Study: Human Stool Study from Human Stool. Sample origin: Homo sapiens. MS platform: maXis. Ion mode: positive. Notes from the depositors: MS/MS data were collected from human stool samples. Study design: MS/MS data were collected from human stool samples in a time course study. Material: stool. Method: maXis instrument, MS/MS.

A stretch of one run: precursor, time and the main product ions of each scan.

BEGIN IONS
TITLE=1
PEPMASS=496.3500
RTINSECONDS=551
104.111 186
125.003 95
165.094 20
166.065 24
184.077 999
185.080 83
186.082 29
258.115 23
313.279 81
478.339 55
479.344 23
496.351 136
END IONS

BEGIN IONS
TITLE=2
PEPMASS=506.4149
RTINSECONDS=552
104.110 933
123.126 82
132.105 124
137.097 78
199.148 85
229.148 92
240.114 85
257.144 78
293.185 112
295.233 78
378.728 87
488.195 88
499.881 94
506.416 999
END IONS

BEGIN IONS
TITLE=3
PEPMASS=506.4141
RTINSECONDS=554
86.036 94
104.111 798
119.090 139
125.030 107
132.104 388
141.962 96
184.078 134
195.072 112
209.089 94
231.142 127
274.160 92
311.300 113
342.097 94
506.414 999
END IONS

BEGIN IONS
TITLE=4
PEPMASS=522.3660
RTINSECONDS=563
104.111 211
125.003 113
178.014 37
184.077 999
185.082 164
206.893 37
227.060 37
256.150 39
339.298 94
341.068 37
371.222 41
504.361 76
505.361 63
522.364 197
END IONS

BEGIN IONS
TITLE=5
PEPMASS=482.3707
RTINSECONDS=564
100.091 116
104.110 999
125.003 241
165.095 471
166.074 119
166.095 121
184.078 400
185.092 122
215.892 127
258.094 118
267.162 131
349.200 183
361.237 137
482.365 272
END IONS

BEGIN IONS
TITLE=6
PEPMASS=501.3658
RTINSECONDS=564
140.069 141
167.034 156
184.074 145
191.111 166
232.130 141
257.048 138
258.906 156
263.078 143
330.170 141
347.271 180
355.431 147
395.655 160
499.272 141
501.361 999
END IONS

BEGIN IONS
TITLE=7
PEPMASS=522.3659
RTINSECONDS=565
104.110 216
125.003 99
166.062 29
184.077 999
185.081 82
258.116 73
339.294 68
340.299 24
504.355 52
505.372 25
522.369 213
END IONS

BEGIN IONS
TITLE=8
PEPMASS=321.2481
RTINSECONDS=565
109.070 80
121.067 36
122.075 70
123.084 45
135.085 47
149.136 32
151.114 999
152.119 130
161.134 33
177.137 31
179.145 47
265.185 39
303.238 47
321.251 110
END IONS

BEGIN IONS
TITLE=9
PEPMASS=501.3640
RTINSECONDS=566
145.098 109
149.141 122
191.062 142
206.113 119
272.120 114
285.079 115
298.995 132
309.179 112
337.225 114
367.217 120
445.273 149
469.382 110
499.381 163
501.361 999
END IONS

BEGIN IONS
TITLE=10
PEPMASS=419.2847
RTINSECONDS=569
121.109 50
150.092 55
160.081 95
309.213 55
317.181 81
317.248 118
318.254 58
328.024 53
341.242 66
353.212 69
359.263 57
379.118 52
394.189 49
419.286 999
END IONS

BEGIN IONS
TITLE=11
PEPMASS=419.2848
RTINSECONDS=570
125.028 52
154.945 52
254.042 60
264.010 52
268.137 68
317.253 130
318.252 62
327.199 55
347.163 59
359.191 52
359.255 81
360.255 59
363.215 56
419.284 999
END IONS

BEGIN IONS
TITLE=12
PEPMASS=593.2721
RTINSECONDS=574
126.052 151
180.104 639
293.215 282
294.208 141
299.144 999
300.146 437
308.131 437
309.181 167
311.188 165
321.249 141
325.217 449
408.228 147
591.422 215
593.273 623
END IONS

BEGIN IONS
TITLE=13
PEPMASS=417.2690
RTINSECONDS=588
105.071 137
119.090 133
137.060 139
143.087 242
145.019 97
315.233 150
319.130 95
323.280 122
339.234 108
357.245 133
374.223 109
415.252 126
415.310 113
417.268 999
END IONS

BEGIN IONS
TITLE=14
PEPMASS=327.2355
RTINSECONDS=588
109.102 115
117.072 99
131.085 151
138.139 103
147.123 189
149.140 99
159.117 147
174.150 119
175.150 102
215.901 109
253.089 113
308.302 121
325.220 129
327.237 999
END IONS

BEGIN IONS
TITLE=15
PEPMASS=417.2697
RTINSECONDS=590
121.104 139
137.062 247
137.134 180
147.118 130
175.150 153
178.093 148
207.070 119
242.213 125
273.190 181
339.235 146
356.241 122
357.247 258
415.336 116
417.269 999
END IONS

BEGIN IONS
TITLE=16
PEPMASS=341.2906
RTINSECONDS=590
105.036 134
107.089 155
129.072 96
131.085 92
135.048 999
159.122 109
161.134 123
171.119 135
175.083 140
187.154 135
203.183 97
241.204 93
323.232 118
323.277 176
END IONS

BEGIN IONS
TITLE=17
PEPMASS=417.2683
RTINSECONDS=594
91.057 146
121.102 139
128.084 145
131.094 143
151.148 201
167.015 137
202.100 146
229.204 174
313.218 183
315.234 223
351.193 209
355.232 150
357.244 260
417.270 999
END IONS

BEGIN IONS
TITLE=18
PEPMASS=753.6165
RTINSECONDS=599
135.120 127
149.135 198
163.150 104
177.167 78
195.141 107
209.156 98
237.188 82
249.189 87
263.205 91
323.281 126
324.280 72
341.290 185
359.300 999
360.305 328
END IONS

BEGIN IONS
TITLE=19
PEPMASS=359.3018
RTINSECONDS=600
107.089 789
109.104 644
121.104 606
135.120 999
149.137 914
159.120 342
161.134 441
163.150 784
175.153 323
177.131 288
177.168 395
187.148 287
195.143 407
359.303 390
END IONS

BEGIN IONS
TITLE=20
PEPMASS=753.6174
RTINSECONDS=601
115.077 76
149.135 156
163.153 151
177.166 133
195.141 141
209.155 73
245.230 101
249.189 161
263.205 101
323.278 122
324.287 81
341.289 267
359.302 999
360.305 344
END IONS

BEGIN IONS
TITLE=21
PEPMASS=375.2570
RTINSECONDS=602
98.110 129
109.106 128
135.949 124
145.107 126
154.136 120
156.038 131
171.109 118
173.104 133
185.081 120
240.989 122
247.025 115
256.166 118
373.244 160
375.259 999
END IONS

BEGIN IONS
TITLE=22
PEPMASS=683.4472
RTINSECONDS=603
233.185 58
265.177 74
335.138 55
373.241 62
375.258 84
376.262 75
385.180 71
385.242 131
386.250 71
400.489 64
405.253 74
407.262 56
438.772 57
683.448 999
END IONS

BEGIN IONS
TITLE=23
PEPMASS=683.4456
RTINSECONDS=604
205.944 46
279.153 51
287.243 48
307.223 61
323.180 49
363.220 65
365.237 61
369.271 56
375.254 106
385.241 126
386.244 51
572.447 51
622.114 51
683.447 999
END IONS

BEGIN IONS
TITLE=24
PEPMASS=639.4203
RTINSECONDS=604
138.059 57
185.024 58
187.169 57
301.143 120
307.228 74
313.269 54
319.228 78
341.211 69
343.229 78
359.195 62
363.221 999
364.221 163
365.140 70
639.419 999
END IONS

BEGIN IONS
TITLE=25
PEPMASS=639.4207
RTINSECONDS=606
237.902 24
241.008 28
295.175 25
301.135 71
302.153 29
313.279 25
319.230 42
341.213 53
343.228 93
361.273 34
363.222 999
364.224 214
365.221 35
639.419 557
END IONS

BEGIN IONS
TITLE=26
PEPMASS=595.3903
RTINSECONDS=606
149.026 74
180.103 56
279.237 93
280.164 50
288.151 45
299.141 53
300.148 69
301.146 427
302.157 44
313.218 48
319.230 623
319.297 42
320.238 99
595.392 999
END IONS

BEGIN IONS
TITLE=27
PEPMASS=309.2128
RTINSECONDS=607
109.068 169
133.103 104
135.119 95
137.063 999
138.068 148
143.091 79
151.081 112
161.097 105
161.139 118
165.094 143
175.115 167
205.089 77
232.097 77
277.184 84
END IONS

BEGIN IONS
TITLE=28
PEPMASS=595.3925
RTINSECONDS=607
297.238 82
301.147 707
302.150 91
303.155 59
313.168 61
317.171 63
317.213 53
318.218 56
319.231 956
319.334 57
320.234 222
321.244 99
549.258 83
595.390 999
END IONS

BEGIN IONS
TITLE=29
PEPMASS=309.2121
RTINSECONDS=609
95.089 131
111.044 121
135.117 170
137.063 999
142.982 121
149.024 145
149.095 186
171.120 226
175.116 131
183.092 151
187.139 121
235.126 128
240.114 133
263.077 145
END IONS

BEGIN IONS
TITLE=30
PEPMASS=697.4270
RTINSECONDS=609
102.067 57
193.999 59
315.185 75
327.241 94
343.226 58
361.271 56
363.223 122
375.259 65
385.242 60
391.254 87
392.880 52
417.267 52
695.432 53
697.426 999
END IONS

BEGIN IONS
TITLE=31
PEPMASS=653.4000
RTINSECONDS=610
146.098 52
257.100 46
313.693 49
327.235 78
341.209 55
343.304 49
349.238 55
351.248 119
351.314 49
353.159 63
375.253 46
376.258 77
650.452 147
653.399 999
END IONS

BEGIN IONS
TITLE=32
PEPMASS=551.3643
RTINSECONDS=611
112.079 54
184.058 55
189.099 57
239.240 65
245.164 63
246.916 56
253.127 54
327.236 79
407.236 53
452.270 63
502.956 54
509.263 132
525.301 94
551.365 999
END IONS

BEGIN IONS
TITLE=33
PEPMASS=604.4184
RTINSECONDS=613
103.043 344
121.066 253
134.097 206
140.073 249
165.098 215
247.211 409
261.225 209
291.239 218
301.151 544
302.152 351
307.232 244
319.228 351
327.237 999
341.311 302
END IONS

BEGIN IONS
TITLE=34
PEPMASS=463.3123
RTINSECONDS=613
149.102 47
151.078 101
196.981 48
273.183 48
276.208 50
293.214 47
309.171 48
336.170 50
337.171 112
338.179 48
377.193 56
386.203 51
403.273 64
463.311 999
END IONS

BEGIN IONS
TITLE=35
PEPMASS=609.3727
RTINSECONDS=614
111.048 76
151.075 91
301.145 130
327.232 182
328.232 150
335.135 71
350.735 86
353.209 76
551.362 123
551.441 98
606.434 118
607.422 80
607.458 108
609.373 999
END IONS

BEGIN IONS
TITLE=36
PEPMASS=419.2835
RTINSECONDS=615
107.090 129
142.073 121
147.121 206
160.120 161
174.081 163
188.035 141
188.089 125
205.098 206
218.931 141
301.155 183
353.209 121
358.299 123
366.153 123
419.283 999
END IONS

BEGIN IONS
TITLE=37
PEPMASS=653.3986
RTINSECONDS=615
205.055 119
319.233 185
323.259 105
325.213 97
327.236 163
337.179 99
343.222 151
351.162 155
351.258 198
361.284 110
363.228 140
375.253 113
650.480 142
653.399 999
END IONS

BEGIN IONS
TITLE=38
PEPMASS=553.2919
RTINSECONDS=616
119.092 120
265.051 123
301.142 128
357.240 140
451.208 158
453.274 162
464.332 120
465.254 132
524.253 125
525.284 183
536.278 128
541.113 123
551.366 999
553.290 879
END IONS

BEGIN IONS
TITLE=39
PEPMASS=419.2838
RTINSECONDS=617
147.117 179
149.007 141
161.138 179
174.136 187
195.140 139
219.057 135
221.272 149
339.230 311
340.272 183
351.253 185
375.229 170
400.310 130
407.208 130
419.284 999
END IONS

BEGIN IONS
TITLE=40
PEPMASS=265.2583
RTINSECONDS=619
91.057 287
93.072 310
95.089 258
107.089 522
109.103 444
121.105 999
135.120 833
149.135 460
163.152 395
177.168 197
191.183 202
205.198 223
247.246 299
265.260 255
END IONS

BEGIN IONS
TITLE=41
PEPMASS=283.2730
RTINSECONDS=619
93.073 343
95.089 408
97.068 293
97.104 236
107.089 999
109.105 371
111.084 215
121.105 750
135.120 945
139.115 381
149.136 764
153.130 220
163.152 423
177.167 290
END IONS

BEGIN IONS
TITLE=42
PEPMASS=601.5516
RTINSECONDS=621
135.120 173
139.115 166
149.136 202
153.131 197
163.152 176
167.147 157
177.168 153
181.162 144
247.248 731
248.250 134
265.259 999
266.261 214
283.270 962
284.272 224
END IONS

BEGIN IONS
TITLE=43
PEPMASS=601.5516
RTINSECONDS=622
135.120 163
139.115 160
149.136 181
153.131 165
163.152 148
167.147 165
177.168 132
181.162 133
195.178 120
247.247 639
265.259 988
266.261 200
283.270 999
284.272 196
END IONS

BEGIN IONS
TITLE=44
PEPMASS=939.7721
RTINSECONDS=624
321.217 23
339.228 240
340.231 36
357.238 374
358.241 89
375.249 139
376.253 23
639.501 999
640.503 395
641.506 96
END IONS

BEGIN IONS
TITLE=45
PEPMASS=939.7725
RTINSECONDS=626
339.228 201
340.231 52
357.238 431
358.242 80
375.249 147
376.253 35
639.500 999
640.503 389
641.504 100
END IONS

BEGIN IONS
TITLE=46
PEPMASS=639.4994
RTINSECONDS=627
321.217 323
323.261 340
324.271 70
336.264 106
337.279 398
338.281 233
339.228 999
340.230 201
341.216 82
357.238 849
358.240 228
375.250 345
376.256 79
639.500 395
END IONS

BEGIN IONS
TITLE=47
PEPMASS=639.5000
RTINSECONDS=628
321.216 137
323.262 321
324.270 117
327.239 106
337.278 417
338.281 199
339.228 868
340.235 244
343.229 121
357.238 999
358.241 256
359.257 95
375.250 328
639.498 211
END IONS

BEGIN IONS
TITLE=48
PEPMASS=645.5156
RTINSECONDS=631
149.126 31
319.224 34
321.246 81
323.263 40
327.236 31
341.222 35
343.228 255
345.243 999
346.249 174
347.230 85
348.225 31
351.253 40
367.203 33
368.191 31
END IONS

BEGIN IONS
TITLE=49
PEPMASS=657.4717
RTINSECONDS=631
185.014 77
299.122 80
321.245 119
323.260 135
336.181 255
337.187 457
338.189 101
339.189 178
341.184 94
355.199 490
356.202 93
357.203 94
359.263 999
360.267 186
END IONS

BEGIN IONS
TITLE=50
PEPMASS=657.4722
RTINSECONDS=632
189.008 116
271.089 127
299.120 184
321.245 230
323.259 169
336.181 224
337.188 543
338.191 156
339.188 214
354.199 114
355.198 550
356.201 177
359.261 999
360.266 251
END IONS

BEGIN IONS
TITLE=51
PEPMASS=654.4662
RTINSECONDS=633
238.067 127
252.084 241
327.237 171
336.182 686
337.188 773
338.191 224
339.189 160
351.256 630
352.257 260
354.194 270
355.200 999
356.203 223
357.198 157
373.194 142
END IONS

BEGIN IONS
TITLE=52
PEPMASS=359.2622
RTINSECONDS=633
121.103 647
135.119 948
143.110 544
168.104 512
197.109 519
203.019 512
247.243 813
252.135 480
254.955 506
265.265 563
269.157 602
321.213 999
357.235 730
359.260 813
END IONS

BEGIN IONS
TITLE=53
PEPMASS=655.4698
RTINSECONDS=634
299.123 119
321.245 197
323.259 154
327.236 188
336.182 458
337.186 732
338.190 209
339.186 318
351.254 209
354.199 224
355.199 999
356.202 199
357.201 313
359.263 442
END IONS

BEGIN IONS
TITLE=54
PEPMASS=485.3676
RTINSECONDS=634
112.092 60
135.086 73
161.100 69
169.133 59
226.169 49
282.794 53
313.285 96
321.278 308
322.289 113
323.267 48
339.235 62
340.230 51
483.388 55
485.370 999
END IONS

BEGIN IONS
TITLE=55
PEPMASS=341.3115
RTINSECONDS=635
95.089 260
105.073 256
107.088 321
109.105 484
119.089 412
121.103 548
133.103 410
135.119 383
147.119 337
165.130 598
261.226 469
289.220 439
321.217 810
339.226 999
END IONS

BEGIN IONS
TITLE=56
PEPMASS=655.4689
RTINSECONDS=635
299.119 181
327.231 182
336.183 761
337.186 839
338.192 173
339.190 365
351.259 300
352.259 253
354.200 248
355.200 999
356.201 239
357.200 183
359.263 639
373.198 256
END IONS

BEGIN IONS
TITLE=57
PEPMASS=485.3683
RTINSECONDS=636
98.990 122
131.073 88
153.124 88
155.012 155
159.091 142
188.075 117
189.165 88
264.113 85
292.258 90
321.283 429
322.215 132
322.284 102
339.225 102
485.367 999
END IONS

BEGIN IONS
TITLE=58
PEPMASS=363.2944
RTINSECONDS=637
135.121 169
145.102 206
153.119 140
173.130 206
211.137 140
229.150 144
265.261 245
321.221 185
323.253 158
339.228 227
340.226 215
357.236 213
361.245 999
363.296 309
END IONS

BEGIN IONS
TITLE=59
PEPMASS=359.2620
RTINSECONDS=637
135.125 559
160.124 416
167.149 404
177.166 963
178.085 458
190.140 404
195.175 488
196.181 422
247.249 571
265.257 892
311.247 464
339.227 975
357.230 999
359.266 488
END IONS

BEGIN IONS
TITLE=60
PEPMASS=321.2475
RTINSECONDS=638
93.070 178
95.051 206
107.088 158
109.105 195
113.062 198
135.121 220
139.114 234
149.137 162
153.132 163
165.132 224
167.145 155
201.167 197
265.256 172
321.247 999
END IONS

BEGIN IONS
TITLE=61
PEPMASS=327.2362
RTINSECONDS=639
98.990 49
101.059 108
107.088 91
111.084 83
138.144 51
141.131 60
150.139 89
164.154 52
167.148 53
178.170 58
197.151 49
266.149 70
310.319 52
327.236 999
END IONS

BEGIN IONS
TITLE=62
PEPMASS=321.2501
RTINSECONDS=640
95.084 110
107.089 81
109.106 111
113.062 155
135.120 153
145.105 121
149.136 157
163.152 83
165.131 73
173.141 78
201.165 129
269.236 84
305.258 73
321.246 999
END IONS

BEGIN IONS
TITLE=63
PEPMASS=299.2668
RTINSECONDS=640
95.089 391
107.088 455
109.104 452
119.088 206
121.103 165
123.120 415
133.105 292
141.131 999
147.121 379
161.136 221
169.162 196
235.247 146
245.231 165
253.258 240
END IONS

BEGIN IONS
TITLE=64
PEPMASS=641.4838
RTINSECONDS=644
109.104 50
121.103 47
141.131 85
245.230 69
253.258 43
263.244 59
281.251 96
287.279 42
299.264 207
321.248 98
323.300 84
343.227 999
344.230 232
345.238 109
END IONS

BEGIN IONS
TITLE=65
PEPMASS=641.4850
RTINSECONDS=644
121.104 35
141.131 57
161.135 37
253.256 38
263.243 36
281.253 73
299.262 163
300.266 49
305.290 32
321.246 80
323.302 45
343.229 999
344.231 192
345.243 52
END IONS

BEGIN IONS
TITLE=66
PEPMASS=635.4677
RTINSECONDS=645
299.263 194
321.246 781
322.246 196
323.252 108
335.130 116
337.213 815
337.273 151
338.219 210
339.213 115
355.223 999
356.229 213
373.232 589
374.235 171
635.465 444
END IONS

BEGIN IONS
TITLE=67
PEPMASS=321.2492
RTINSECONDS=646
113.064 159
119.089 94
123.119 109
133.103 115
150.104 72
159.118 103
165.098 91
201.167 159
207.178 70
249.111 84
253.981 69
287.246 91
305.256 88
321.247 999
END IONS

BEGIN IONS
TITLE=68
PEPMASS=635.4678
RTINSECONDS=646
111.126 102
141.129 106
281.256 104
299.260 167
321.244 804
322.249 171
337.214 929
338.220 230
355.222 999
355.270 173
356.226 222
373.234 714
374.237 122
635.469 447
END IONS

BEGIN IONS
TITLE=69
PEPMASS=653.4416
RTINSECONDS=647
215.062 299
271.088 322
289.099 148
321.246 150
353.183 470
354.187 154
355.185 413
371.195 999
372.198 277
373.195 673
374.200 212
375.191 250
651.440 141
653.439 223
END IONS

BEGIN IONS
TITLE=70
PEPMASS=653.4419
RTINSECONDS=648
215.061 179
271.088 230
352.179 209
353.183 396
355.185 339
357.184 160
370.195 176
371.196 999
372.199 257
373.194 582
374.197 181
375.193 253
651.439 169
653.438 220
END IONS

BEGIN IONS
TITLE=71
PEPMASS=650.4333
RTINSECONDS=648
215.061 170
271.088 212
321.244 145
334.166 143
350.162 196
352.178 266
353.184 356
354.189 108
355.185 183
370.196 179
371.195 999
372.198 189
373.195 385
650.436 149
END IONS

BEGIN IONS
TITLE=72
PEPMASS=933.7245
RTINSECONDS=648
337.211 125
338.218 27
343.226 21
355.223 269
356.227 46
373.234 96
374.235 23
635.469 999
636.472 433
637.474 114
638.478 31
639.470 30
END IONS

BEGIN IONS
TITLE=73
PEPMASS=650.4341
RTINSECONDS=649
215.061 144
271.090 186
282.094 101
321.247 148
334.164 108
350.160 154
352.178 234
353.183 371
354.188 104
355.186 220
370.197 136
371.194 999
372.196 249
373.194 337
END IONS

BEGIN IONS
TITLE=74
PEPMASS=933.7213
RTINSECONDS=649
337.211 84
338.213 41
355.222 225
356.226 36
357.227 23
373.233 122
374.233 35
635.467 999
636.472 360
637.473 101
END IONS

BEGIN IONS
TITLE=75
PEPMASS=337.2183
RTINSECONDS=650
95.088 502
109.092 396
113.062 516
123.118 492
125.025 642
131.087 526
133.111 386
141.133 999
154.121 367
159.119 362
161.134 434
165.130 478
245.234 362
281.145 405
END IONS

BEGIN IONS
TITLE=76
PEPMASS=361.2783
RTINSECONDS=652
109.104 283
119.088 195
141.130 240
150.133 123
160.086 132
189.124 127
198.128 278
253.259 151
321.247 240
335.288 127
337.211 236
355.219 260
356.226 285
361.278 999
END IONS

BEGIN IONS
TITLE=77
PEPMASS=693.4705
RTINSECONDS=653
215.060 376
321.242 373
353.182 409
358.268 633
358.773 267
370.187 605
371.195 999
372.193 296
373.195 744
374.195 529
375.193 277
388.194 536
393.210 416
395.217 397
END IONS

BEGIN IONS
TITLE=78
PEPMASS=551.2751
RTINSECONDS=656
114.093 66
252.168 70
435.221 64
450.244 54
451.259 66
463.234 53
495.291 184
496.286 109
523.278 457
524.282 121
525.288 92
535.245 76
536.251 69
551.275 999
END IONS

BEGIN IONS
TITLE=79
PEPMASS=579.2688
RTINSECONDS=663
321.248 48
434.213 49
447.220 37
462.238 47
463.245 36
489.274 50
506.237 35
517.263 44
521.248 35
535.279 999
535.359 66
536.281 359
537.288 175
538.290 41
END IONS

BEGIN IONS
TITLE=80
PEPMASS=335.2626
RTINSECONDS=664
93.073 92
121.104 103
124.093 109
128.983 90
147.116 127
151.115 999
153.128 108
191.141 87
219.216 140
221.156 103
245.216 100
255.186 91
303.238 147
335.260 190
END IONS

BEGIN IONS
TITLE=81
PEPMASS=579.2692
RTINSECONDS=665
263.134 40
433.205 45
434.213 63
462.235 45
489.267 42
490.276 41
506.237 134
535.278 999
535.362 43
536.284 263
537.295 156
538.298 41
572.673 38
576.407 68
END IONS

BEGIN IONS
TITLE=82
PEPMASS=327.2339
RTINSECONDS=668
111.134 121
143.098 128
144.977 119
151.120 141
161.139 104
169.982 121
183.082 106
207.112 136
254.180 111
262.213 116
283.127 116
325.211 240
325.244 143
327.236 999
END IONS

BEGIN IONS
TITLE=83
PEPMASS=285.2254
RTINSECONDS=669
105.071 216
107.089 142
121.104 143
131.091 177
135.122 172
145.104 149
157.101 170
159.085 135
163.146 153
169.103 169
201.168 148
213.166 136
283.208 189
285.224 999
END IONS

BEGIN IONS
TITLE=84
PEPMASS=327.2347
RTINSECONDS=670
117.076 101
159.111 89
161.139 101
168.039 105
168.108 84
185.098 91
185.129 84
201.159 84
206.200 97
217.870 85
255.138 85
323.706 85
325.224 130
327.232 999
END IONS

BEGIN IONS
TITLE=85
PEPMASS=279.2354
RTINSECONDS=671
93.073 148
95.088 173
95.107 83
109.105 235
121.028 100
121.103 145
123.120 182
131.089 107
144.987 80
145.104 87
149.025 999
170.112 80
173.137 122
217.163 79
END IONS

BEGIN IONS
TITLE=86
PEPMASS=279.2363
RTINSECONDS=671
95.089 612
107.090 110
109.104 349
109.123 112
121.102 177
123.119 308
135.122 119
137.135 145
138.136 182
147.053 116
149.026 999
183.913 132
238.131 109
275.042 119
END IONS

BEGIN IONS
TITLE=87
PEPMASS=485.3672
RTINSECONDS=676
160.079 353
205.034 121
292.077 128
321.282 141
341.179 141
367.202 134
424.224 119
424.969 118
461.214 111
468.185 119
475.708 121
482.316 116
483.356 124
485.364 999
END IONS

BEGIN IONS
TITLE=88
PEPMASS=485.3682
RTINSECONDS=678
95.089 132
104.064 126
105.069 134
160.077 478
163.105 164
175.084 126
187.155 134
208.186 174
235.985 136
262.831 144
321.282 128
467.390 138
483.342 195
485.367 999
END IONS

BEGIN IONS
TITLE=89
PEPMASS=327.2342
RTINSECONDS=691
98.988 79
100.120 79
110.903 90
135.119 114
155.107 81
164.076 81
188.002 76
203.030 86
241.220 74
254.916 78
269.111 77
273.126 81
303.187 131
327.236 999
END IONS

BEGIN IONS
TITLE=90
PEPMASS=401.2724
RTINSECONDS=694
113.061 120
120.084 108
125.026 117
126.968 73
157.079 72
166.088 120
169.166 74
189.007 77
205.196 118
243.181 73
302.157 81
342.262 78
373.206 81
401.274 999
END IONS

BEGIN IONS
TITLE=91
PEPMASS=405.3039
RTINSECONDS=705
140.044 107
169.042 112
203.177 133
209.010 109
250.067 125
264.271 109
284.929 103
288.203 107
299.202 103
311.186 123
339.219 177
362.301 114
366.977 104
405.305 999
END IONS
